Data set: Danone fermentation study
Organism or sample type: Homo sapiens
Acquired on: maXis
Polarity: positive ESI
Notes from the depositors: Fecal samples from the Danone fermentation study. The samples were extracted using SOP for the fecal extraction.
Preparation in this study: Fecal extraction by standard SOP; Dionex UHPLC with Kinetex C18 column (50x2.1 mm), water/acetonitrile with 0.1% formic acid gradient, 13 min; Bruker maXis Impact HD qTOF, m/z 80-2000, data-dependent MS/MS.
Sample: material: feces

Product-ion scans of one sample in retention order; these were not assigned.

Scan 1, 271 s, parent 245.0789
91.0513 (3)
133.0368 (2)
141.0564 (2)
143.0907 (2)
146.1208 (2)
172.1252 (2)
201.0087 (3)
205.0998 (3)
208.0318 (2)
210.1740 (3)
217.0693 (2)
222.0304 (2)
222.2605 (3)
224.1258 (7)
233.1290 (8)
235.1082 (3)
242.1386 (31)
245.0801 (100)

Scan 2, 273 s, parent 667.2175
227.1488 (4)
335.1855 (11)
335.2171 (10)
337.1041 (100)
338.1104 (16)
353.0456 (4)
353.0997 (99)
354.1034 (23)
609.2532 (9)

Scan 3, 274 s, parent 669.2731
173.1488 (6)
227.1417 (10)
251.1305 (8)
306.0146 (7)
331.2483 (7)
337.1057 (86)
338.1070 (30)
351.1885 (6)
353.0973 (74)
353.1899 (26)
354.1007 (22)
429.1906 (12)
489.2117 (12)
520.1548 (8)
549.1992 (10)
609.2466 (40)
610.2492 (13)
669.2775 (100)

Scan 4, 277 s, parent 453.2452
121.1001 (6)
123.0788 (6)
159.1193 (6)
160.0930 (7)
163.1124 (8)
185.1396 (6)
245.1058 (6)
254.2002 (8)
259.1523 (7)
292.1227 (7)
300.9388 (7)
369.8142 (6)
415.3052 (15)
419.2209 (6)
437.2563 (6)
451.0474 (7)
451.2747 (23)
453.2471 (100)

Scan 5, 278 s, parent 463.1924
173.0365 (4)
193.0860 (5)
197.0119 (4)
271.1224 (5)
293.1351 (4)
332.1047 (5)
347.1159 (6)
365.2688 (4)
397.7081 (4)
401.1515 (4)
413.6556 (4)
422.2573 (4)
424.2381 (4)
434.0452 (6)
461.2185 (4)
461.2583 (6)
461.2924 (5)
463.1935 (100)

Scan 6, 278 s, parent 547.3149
128.0841 (10)
171.1060 (11)
227.1284 (21)
233.0745 (19)
245.1291 (16)
271.1589 (10)
337.1053 (100)
338.1095 (40)
339.0996 (13)
371.2499 (13)
377.1281 (11)
387.2386 (16)
400.2686 (14)
433.2090 (12)
529.2985 (26)
544.4572 (11)
545.3160 (28)
545.3512 (30)

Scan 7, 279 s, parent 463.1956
125.0991 (4)
189.1099 (6)
203.1359 (4)
255.1540 (4)
278.0415 (4)
279.1895 (3)
342.1973 (4)
344.6682 (3)
347.1136 (4)
403.1596 (4)
416.0583 (4)
426.2554 (4)
429.2915 (4)
459.1837 (4)
461.2284 (4)
461.2596 (4)
461.2937 (5)
463.1933 (100)

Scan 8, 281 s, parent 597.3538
95.0510 (10)
121.0662 (10)
165.9061 (10)
175.0754 (11)
180.1030 (100)
181.1061 (15)
195.0608 (10)
269.1476 (13)
303.1745 (54)
304.1528 (11)
305.1831 (44)
306.1850 (15)
350.2031 (12)
389.1371 (9)
409.2537 (9)
595.2800 (12)
595.3344 (17)
597.3595 (25)

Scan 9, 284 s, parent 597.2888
97.0630 (6)
125.0906 (6)
143.1097 (8)
155.1056 (6)
162.0530 (8)
179.1042 (7)
206.8048 (6)
269.1801 (7)
337.1012 (9)
371.2146 (11)
387.8207 (6)
408.1780 (6)
409.1767 (15)
437.2219 (12)
594.3091 (8)
595.2640 (7)
595.3439 (14)
597.2927 (100)

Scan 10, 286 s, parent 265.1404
83.0885 (8)
105.0307 (7)
125.0591 (9)
133.0132 (9)
163.0729 (9)
170.0038 (6)
173.0821 (6)
179.0013 (10)
205.1058 (12)
206.9760 (10)
221.1176 (8)
225.0412 (8)
231.1806 (12)
232.9772 (7)
237.0260 (7)
237.1797 (10)
247.1552 (6)
265.1416 (100)

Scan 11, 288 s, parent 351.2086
81.0671 (6)
99.0796 (9)
191.0326 (7)
193.0851 (7)
194.1212 (6)
212.9779 (6)
231.0517 (6)
234.0769 (7)
277.2201 (7)
300.1330 (6)
303.1601 (6)
310.1337 (6)
320.0797 (6)
320.1177 (6)
327.0521 (6)
332.1600 (7)
349.1974 (28)
351.2139 (100)

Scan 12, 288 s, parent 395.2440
121.0871 (10)
143.1084 (8)
159.1140 (9)
179.0432 (9)
257.0401 (9)
279.2680 (8)
290.2164 (10)
295.0862 (9)
295.2237 (11)
300.1805 (9)
314.2136 (10)
336.1158 (9)
356.1013 (10)
379.2074 (10)
392.2490 (9)
393.2328 (17)
393.2721 (19)
395.2431 (100)

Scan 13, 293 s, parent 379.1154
93.0738 (4)
105.0372 (6)
123.1213 (3)
130.9969 (3)
172.0768 (4)
172.1007 (5)
183.1079 (4)
245.1370 (4)
246.1571 (6)
249.0503 (4)
253.1305 (3)
323.1110 (4)
339.1892 (4)
358.1363 (4)
359.2787 (4)
377.1933 (6)
377.2392 (10)
379.1187 (100)

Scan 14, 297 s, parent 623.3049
111.0801 (4)
188.1003 (4)
209.0759 (9)
227.1279 (6)
229.0778 (4)
307.1871 (7)
335.2234 (5)
337.1039 (14)
339.1766 (4)
401.1569 (4)
435.2032 (4)
437.2124 (12)
478.2252 (4)
598.6361 (4)
621.3070 (4)
621.3612 (4)
621.4186 (27)
623.3038 (100)

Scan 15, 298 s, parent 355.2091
83.0831 (6)
95.0475 (6)
105.0321 (6)
111.0727 (6)
119.0734 (7)
134.1043 (6)
147.0434 (10)
149.0598 (34)
166.1736 (6)
175.1100 (6)
189.1613 (6)
191.0705 (13)
229.1110 (6)
267.0537 (6)
293.2197 (6)
315.0496 (7)
353.1973 (12)
355.2102 (100)

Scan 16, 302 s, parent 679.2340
337.1039 (67)
338.1161 (6)
339.1166 (5)
364.2203 (4)
365.0244 (4)
365.1377 (100)
365.2302 (4)
366.1389 (23)
367.1671 (4)
676.3723 (8)
677.3356 (6)
677.4316 (6)

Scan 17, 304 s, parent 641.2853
129.0581 (5)
133.0956 (5)
209.0525 (6)
227.0594 (14)
227.1264 (23)
245.0703 (20)
261.0776 (5)
263.0834 (18)
264.0854 (5)
301.0918 (6)
319.1092 (6)
324.1355 (5)
337.1026 (10)
397.1486 (7)
453.1866 (32)
471.1926 (11)
639.3397 (9)
641.2859 (100)

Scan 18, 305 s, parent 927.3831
183.1186 (6)
187.1108 (6)
197.1303 (5)
207.1229 (8)
321.9352 (4)
365.2077 (9)
567.2632 (5)
627.2759 (4)
687.3065 (6)
747.3105 (8)
790.9990 (5)
808.3510 (6)
867.3596 (20)
868.3890 (9)
922.9310 (5)
923.0076 (31)
924.0140 (10)
927.3821 (100)

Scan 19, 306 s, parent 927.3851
167.0860 (5)
193.1021 (5)
195.1143 (4)
221.1309 (4)
230.1101 (5)
305.2003 (7)
425.2325 (10)
507.2343 (6)
567.2595 (4)
678.9826 (4)
687.2916 (6)
747.3264 (5)
790.9995 (4)
867.3701 (24)
868.3627 (14)
923.0105 (33)
924.0187 (16)
927.3827 (100)

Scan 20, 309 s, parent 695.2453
106.0042 (7)
117.0726 (6)
211.1467 (7)
217.1727 (6)
284.2171 (7)
320.1575 (7)
337.1102 (57)
337.2292 (12)
360.9540 (7)
365.2415 (7)
381.1308 (100)
382.1310 (41)
397.2181 (8)
440.1743 (7)
481.1347 (6)
555.2875 (6)
693.3564 (7)
693.4339 (8)

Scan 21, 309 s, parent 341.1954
105.0326 (12)
129.0368 (8)
141.0938 (9)
141.1261 (8)
150.0412 (9)
163.0759 (100)
180.0463 (8)
205.0863 (11)
209.0722 (11)
217.9566 (9)
223.0240 (12)
293.2125 (8)
306.1345 (9)
307.2195 (10)
323.2103 (8)
338.1101 (8)
339.1131 (32)
341.1923 (72)

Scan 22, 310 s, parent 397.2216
84.0807 (7)
107.0811 (5)
165.0934 (8)
179.1071 (5)
197.0105 (5)
209.0513 (5)
213.1203 (9)
223.1324 (7)
247.1520 (5)
281.1877 (5)
337.1225 (6)
354.2834 (6)
357.6530 (5)
377.2342 (7)
379.2431 (8)
395.1186 (6)
395.1664 (13)
397.2200 (100)

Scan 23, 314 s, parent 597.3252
283.2094 (5)
289.0900 (6)
308.8633 (7)
311.1275 (14)
311.9285 (7)
319.1637 (6)
337.1144 (12)
337.2337 (6)
349.0612 (6)
353.2251 (6)
387.0637 (5)
407.2033 (11)
412.3100 (6)
421.2220 (7)
497.3027 (5)
594.3185 (7)
595.3107 (38)
597.3243 (100)

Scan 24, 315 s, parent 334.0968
105.0335 (12)
149.0598 (100)
150.0632 (14)
215.0231 (4)
334.0964 (26)

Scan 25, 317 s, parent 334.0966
105.0335 (13)
149.0597 (100)
150.0632 (14)
334.0971 (29)

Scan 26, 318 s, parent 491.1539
105.0339 (9)
149.0601 (21)
197.0134 (4)
215.0227 (7)
334.0971 (100)
335.1000 (10)
475.1059 (7)

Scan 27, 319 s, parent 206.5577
78.9910 (5)
95.0445 (4)
105.0341 (100)
106.0395 (9)
124.0872 (6)
129.0689 (4)
132.9703 (5)
148.0900 (8)
150.9820 (8)
160.9848 (9)
165.1122 (15)
166.0970 (8)
178.9982 (11)
195.0535 (11)
197.0156 (32)
198.0153 (7)
201.0130 (6)
204.0550 (24)

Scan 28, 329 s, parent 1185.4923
128.0593 (5)
197.1304 (4)
219.1215 (5)
247.1414 (5)
271.1503 (5)
371.1939 (5)
443.2525 (5)
945.4170 (5)
1005.4099 (6)
1006.4396 (6)
1065.4528 (18)
1066.4497 (6)
1067.4467 (6)
1125.4808 (11)
1126.4738 (14)
1127.4385 (5)
1128.4603 (4)
1185.4846 (100)

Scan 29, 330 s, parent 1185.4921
181.1018 (4)
195.1116 (4)
201.1270 (6)
383.2306 (4)
443.2608 (9)
765.3575 (6)
885.3958 (7)
945.4121 (7)
946.4055 (6)
1005.4214 (9)
1006.4562 (5)
1065.4449 (9)
1066.4844 (6)
1125.4664 (12)
1126.4838 (8)
1127.4762 (5)
1182.5149 (5)
1185.5005 (100)

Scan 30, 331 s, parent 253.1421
82.0645 (6)
109.1019 (7)
123.1152 (7)
125.0571 (7)
125.1326 (6)
135.1182 (7)
141.1322 (8)
145.1032 (7)
149.1316 (6)
154.1319 (6)
157.1583 (8)
203.9946 (6)
205.0326 (7)
212.0710 (7)
219.2095 (13)
226.0556 (6)
249.0541 (7)
253.1431 (100)

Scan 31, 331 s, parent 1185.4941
233.1377 (5)
299.1767 (5)
381.1592 (5)
563.3100 (5)
825.3812 (5)
945.4013 (11)
946.4336 (5)
1005.4378 (11)
1006.4198 (9)
1062.3020 (4)
1066.4835 (6)
1067.4636 (5)
1075.4323 (4)
1125.4728 (22)
1126.4392 (6)
1126.4822 (6)
1127.4819 (7)
1185.4967 (100)

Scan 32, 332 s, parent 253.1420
81.0701 (8)
93.0722 (6)
97.0648 (11)
97.0993 (8)
125.1006 (7)
126.8876 (4)
139.0723 (5)
151.1108 (6)
157.1268 (5)
172.9552 (5)
219.2079 (14)
230.0890 (11)
235.2429 (5)
237.1840 (5)
237.2224 (28)
248.0803 (5)
251.2009 (7)
253.1401 (100)

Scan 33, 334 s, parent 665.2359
266.1599 (4)
337.1047 (65)
338.1054 (16)
351.1203 (100)
351.2154 (6)
352.1254 (27)

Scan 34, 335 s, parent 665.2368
337.1039 (58)
338.1072 (6)
351.1208 (100)
352.1269 (20)

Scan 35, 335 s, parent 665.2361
337.1046 (79)
338.1108 (12)
351.1207 (100)
352.1219 (24)

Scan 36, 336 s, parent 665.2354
337.1051 (70)
338.1094 (14)
351.1207 (100)
352.1259 (22)

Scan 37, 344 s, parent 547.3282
85.1025 (7)
128.1145 (7)
149.0608 (8)
149.1303 (8)
164.1226 (7)
165.0957 (11)
167.0680 (9)
233.0800 (19)
258.1154 (10)
261.1151 (8)
287.1140 (7)
293.0533 (8)
317.8622 (8)
335.2346 (8)
337.1063 (100)
338.1005 (23)
451.0520 (15)
545.3456 (33)

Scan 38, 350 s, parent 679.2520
337.1050 (100)
338.1067 (17)
365.1365 (64)
366.1391 (11)

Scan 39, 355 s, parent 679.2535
335.2199 (8)
337.1056 (54)
338.1099 (10)
365.1359 (100)
366.1390 (26)

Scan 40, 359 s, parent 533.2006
105.0339 (8)
149.0590 (4)
163.0759 (23)
301.1099 (5)
362.1284 (100)
363.1314 (11)
399.1120 (7)
503.1374 (12)
504.1428 (4)
521.1481 (4)

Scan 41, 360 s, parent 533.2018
105.0337 (8)
163.0750 (13)
215.0230 (5)
362.1289 (100)
363.1326 (12)
399.1138 (8)
503.1380 (16)
521.1486 (5)

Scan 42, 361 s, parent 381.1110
95.0857 (9)
109.1040 (8)
111.1192 (7)
113.0592 (7)
115.0582 (12)
143.0736 (10)
158.0599 (8)
197.0482 (11)
211.1342 (7)
236.1975 (10)
244.0188 (8)
245.2317 (8)
245.2554 (11)
284.2513 (7)
301.2548 (21)
302.2536 (9)
348.2336 (8)
381.1080 (100)

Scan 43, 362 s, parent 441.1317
101.0711 (12)
105.0329 (8)
163.0754 (100)
164.0774 (20)
165.0815 (6)
343.1544 (8)
438.7835 (4)

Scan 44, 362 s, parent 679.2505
133.0858 (4)
337.1050 (27)
338.1089 (6)
365.1365 (100)
366.1403 (25)

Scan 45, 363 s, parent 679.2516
337.1052 (36)
338.1091 (5)
365.1367 (100)
366.1406 (24)

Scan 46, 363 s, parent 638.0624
89.0607 (59)
133.0846 (58)
144.0781 (20)
155.1000 (22)
166.0892 (16)
177.1147 (46)
247.2110 (31)
311.2060 (18)
337.2023 (19)
365.1377 (90)
366.1384 (29)
407.1985 (19)
451.2274 (28)
630.7276 (22)
632.0437 (16)
636.0806 (29)
636.4206 (30)
638.0630 (100)

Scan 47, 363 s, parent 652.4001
87.0425 (16)
89.0594 (33)
121.0638 (19)
133.0858 (52)
144.0757 (16)
177.1124 (20)
254.1458 (13)
337.1057 (100)
365.1407 (27)
366.1357 (13)
451.2313 (17)
495.2610 (20)
646.7296 (14)
647.0541 (23)
649.4423 (25)
650.4556 (14)
650.7398 (16)
652.3991 (58)

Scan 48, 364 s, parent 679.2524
337.1054 (32)
338.1089 (6)
365.1363 (100)
366.1400 (21)

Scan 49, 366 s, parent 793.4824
89.0599 (6)
133.0872 (8)
165.0898 (2)
166.0902 (2)
177.1135 (7)
221.1367 (4)
247.2045 (3)
265.1667 (3)
291.2312 (5)
407.2027 (2)
782.4932 (4)
789.5261 (4)
790.0199 (3)
790.4728 (4)
790.9981 (50)
791.5001 (45)
793.4761 (100)

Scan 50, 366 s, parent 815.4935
89.0594 (7)
133.0855 (8)
155.1014 (2)
175.0957 (2)
177.1122 (6)
210.1192 (2)
221.1375 (4)
247.2067 (4)
291.2317 (5)
407.2044 (3)
451.2335 (3)
804.4906 (2)
804.9973 (3)
812.0496 (2)
812.4905 (3)
813.0107 (37)
813.5135 (35)
815.4901 (100)

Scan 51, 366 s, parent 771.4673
87.0436 (2)
89.0593 (7)
133.0856 (9)
177.1127 (7)
221.1389 (3)
247.2055 (3)
265.1634 (3)
291.2305 (4)
451.2295 (2)
760.4765 (3)
760.9781 (4)
767.5090 (2)
768.4515 (3)
768.9839 (53)
769.4868 (47)
771.4622 (100)

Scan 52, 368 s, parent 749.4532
85.1010 (2)
89.0592 (5)
121.0667 (3)
133.0858 (7)
144.0783 (3)
166.0920 (2)
177.1121 (6)
221.1390 (3)
247.2067 (3)
291.2339 (5)
407.2065 (3)
738.4558 (4)
738.9659 (3)
746.9715 (48)
747.4752 (28)
749.4501 (100)

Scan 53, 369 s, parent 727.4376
89.0592 (6)
133.0874 (5)
144.0780 (2)
177.1133 (4)
178.1168 (2)
188.1041 (2)
199.1272 (3)
221.1388 (3)
243.1551 (2)
247.2085 (3)
291.2312 (4)
716.4458 (4)
716.9602 (3)
717.4526 (2)
724.4318 (2)
724.9597 (36)
725.4600 (30)
727.4372 (100)

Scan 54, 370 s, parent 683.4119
89.0600 (8)
133.0857 (7)
177.1133 (6)
221.1387 (3)
247.2061 (4)
291.2339 (3)
337.1059 (2)
338.1109 (2)
365.1346 (3)
366.1391 (2)
407.2055 (2)
451.2288 (2)
672.4158 (5)
672.9174 (4)
680.4024 (2)
680.9319 (35)
681.4326 (23)
683.4107 (100)

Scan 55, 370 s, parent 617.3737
85.1021 (2)
89.0594 (7)
121.0660 (3)
133.0855 (8)
155.0968 (2)
177.1129 (5)
199.1241 (2)
210.1193 (2)
221.1380 (4)
243.1525 (2)
247.2054 (3)
291.2321 (3)
606.3733 (3)
606.8834 (4)
614.3656 (2)
614.8947 (19)
615.3964 (15)
617.3705 (100)

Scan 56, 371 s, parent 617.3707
85.1023 (2)
89.0595 (6)
121.0640 (3)
133.0859 (9)
177.1130 (5)
199.1287 (3)
209.1182 (2)
221.1374 (3)
243.1527 (2)
247.2040 (2)
291.2327 (5)
337.1041 (3)
606.3818 (6)
606.8811 (4)
614.3528 (2)
614.8929 (21)
615.3943 (14)
617.3711 (100)

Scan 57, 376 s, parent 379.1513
80.9472 (2)
95.0867 (2)
133.0837 (4)
147.1200 (3)
163.0914 (2)
183.1078 (2)
195.1269 (4)
203.1518 (2)
255.1833 (3)
289.2456 (2)
319.2245 (4)
343.2623 (2)
354.1992 (2)
363.2679 (2)
363.3088 (10)
377.1841 (2)
377.2358 (5)
379.1524 (100)

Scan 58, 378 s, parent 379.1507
93.0707 (3)
96.0896 (3)
99.1151 (4)
119.0458 (4)
151.1013 (7)
174.0711 (3)
176.9385 (4)
195.1195 (5)
259.0845 (5)
279.2225 (4)
283.7916 (4)
293.0369 (4)
301.1637 (4)
319.2241 (5)
363.2753 (5)
363.3104 (17)
377.3002 (4)
379.1498 (100)

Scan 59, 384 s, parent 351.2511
103.0717 (5)
107.0734 (5)
126.0258 (4)
128.1512 (5)
157.0979 (3)
158.0145 (6)
183.0151 (4)
185.1419 (4)
197.1271 (3)
230.1516 (5)
233.1129 (4)
311.9987 (6)
321.2043 (4)
334.3054 (3)
335.3175 (3)
335.8441 (8)
349.2734 (12)
351.2524 (100)

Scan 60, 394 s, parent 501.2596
158.9851 (2)
215.0456 (6)
327.1336 (1)
343.1252 (1)
371.1281 (1)
373.1388 (1)
389.1371 (2)
399.1954 (2)
400.1931 (1)
401.2098 (2)
410.2268 (1)
427.1875 (2)
443.3298 (1)
445.1969 (10)
446.1923 (1)
498.3300 (2)
498.8197 (2)
501.2608 (100)

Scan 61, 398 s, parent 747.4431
389.1673 (7)
445.2334 (100)
446.2374 (23)

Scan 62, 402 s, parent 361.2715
85.0968 (3)
121.1013 (2)
137.0611 (3)
163.0770 (14)
164.0782 (4)
168.1005 (2)
182.0683 (3)
188.1253 (4)
205.0884 (3)
215.0253 (3)
235.0706 (3)
243.0969 (2)
243.1727 (3)
249.1232 (3)
281.0882 (3)
347.2852 (3)
359.3707 (3)
361.2719 (100)

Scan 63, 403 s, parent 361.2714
79.0531 (1)
83.0061 (2)
95.0487 (2)
121.1069 (2)
136.9272 (1)
143.1050 (2)
163.0746 (15)
164.0770 (2)
169.1766 (2)
171.0307 (1)
177.1263 (2)
179.0430 (2)
198.1042 (2)
198.1299 (2)
341.2932 (1)
359.2631 (2)
359.3042 (1)
361.2706 (100)

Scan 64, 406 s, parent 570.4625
85.1036 (2)
89.0604 (32)
133.0871 (28)
134.0915 (8)
163.0776 (3)
171.1185 (3)
177.1127 (11)
214.1139 (3)
271.2675 (3)
315.2958 (3)
371.2242 (12)
509.4034 (9)
553.4313 (43)
554.4385 (15)
555.4527 (4)
567.3503 (3)
567.8702 (3)
570.4584 (100)

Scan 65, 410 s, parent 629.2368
121.0637 (6)
127.1472 (7)
261.0920 (5)
261.1112 (8)
270.2496 (6)
311.2558 (5)
312.2600 (8)
323.8481 (5)
337.1078 (9)
338.1087 (6)
339.1068 (6)
409.1313 (12)
410.1356 (6)
428.3540 (7)
446.3744 (6)
507.1943 (5)
611.4767 (8)
629.2373 (100)

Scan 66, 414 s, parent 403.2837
85.1018 (6)
109.0858 (4)
122.1048 (6)
128.1137 (4)
129.0878 (4)
155.0969 (6)
162.0466 (5)
163.0738 (7)
187.1620 (4)
245.0862 (5)
245.2339 (6)
255.2367 (6)
258.2245 (4)
354.9544 (5)
400.3230 (8)
401.2699 (7)
401.3150 (26)
403.2819 (100)

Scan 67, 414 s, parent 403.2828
79.9233 (7)
80.9469 (6)
97.0630 (5)
128.1507 (6)
153.1271 (6)
163.0756 (17)
183.0641 (8)
189.1618 (11)
259.1552 (5)
289.0891 (5)
337.1063 (7)
385.2664 (7)
400.2342 (6)
400.2985 (8)
401.2097 (7)
401.2699 (19)
401.3158 (39)
403.2838 (100)

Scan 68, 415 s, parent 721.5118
189.0761 (3)
223.1392 (3)
241.1796 (3)
263.1766 (2)
267.1497 (3)
337.1068 (5)
338.1064 (10)
344.1616 (2)
358.8378 (3)
375.2543 (4)
403.2872 (4)
482.3434 (3)
540.1166 (3)
597.3776 (3)
718.5588 (3)
719.3707 (3)
719.4327 (11)
721.5103 (100)

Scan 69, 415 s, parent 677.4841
337.1043 (35)
338.1048 (5)
365.1335 (64)
366.1419 (11)
675.0784 (3)
677.4810 (100)

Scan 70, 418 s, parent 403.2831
83.0849 (6)
115.0544 (7)
160.1252 (6)
163.0768 (11)
171.1038 (5)
177.1603 (5)
189.0949 (5)
259.1429 (7)
272.1984 (5)
281.2703 (6)
359.2865 (5)
383.3394 (11)
396.2163 (8)
400.3001 (7)
401.2229 (10)
401.2691 (8)
401.3349 (6)
403.2808 (100)

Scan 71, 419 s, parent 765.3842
337.1063 (41)
338.1111 (7)
451.2653 (100)
452.2705 (23)
453.2751 (4)
761.4617 (5)

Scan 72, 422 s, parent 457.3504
80.0542 (2)
81.0695 (1)
93.9063 (2)
95.0852 (3)
118.0882 (2)
142.9517 (2)
245.2267 (3)
285.8785 (2)
325.2872 (2)
342.2792 (1)
344.8062 (2)
367.3504 (2)
411.3387 (2)
427.2847 (2)
437.3547 (2)
439.3671 (1)
455.3502 (4)
457.3512 (100)

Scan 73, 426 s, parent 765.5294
267.1161 (3)
328.1917 (2)
355.1944 (3)
359.1833 (2)
378.2624 (3)
401.2723 (4)
423.2547 (3)
449.3014 (47)
450.3094 (20)
452.3132 (3)
547.3634 (3)
565.0978 (3)
571.0288 (2)
761.4417 (4)
762.5401 (4)
763.4531 (3)
763.4865 (4)
765.5345 (100)

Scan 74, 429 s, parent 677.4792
178.0437 (3)
337.1041 (26)
338.1058 (6)
343.1527 (3)
365.1372 (56)
366.1399 (10)
367.1436 (3)
613.4156 (2)
674.5285 (3)
675.4182 (3)
675.4606 (3)
677.4817 (100)
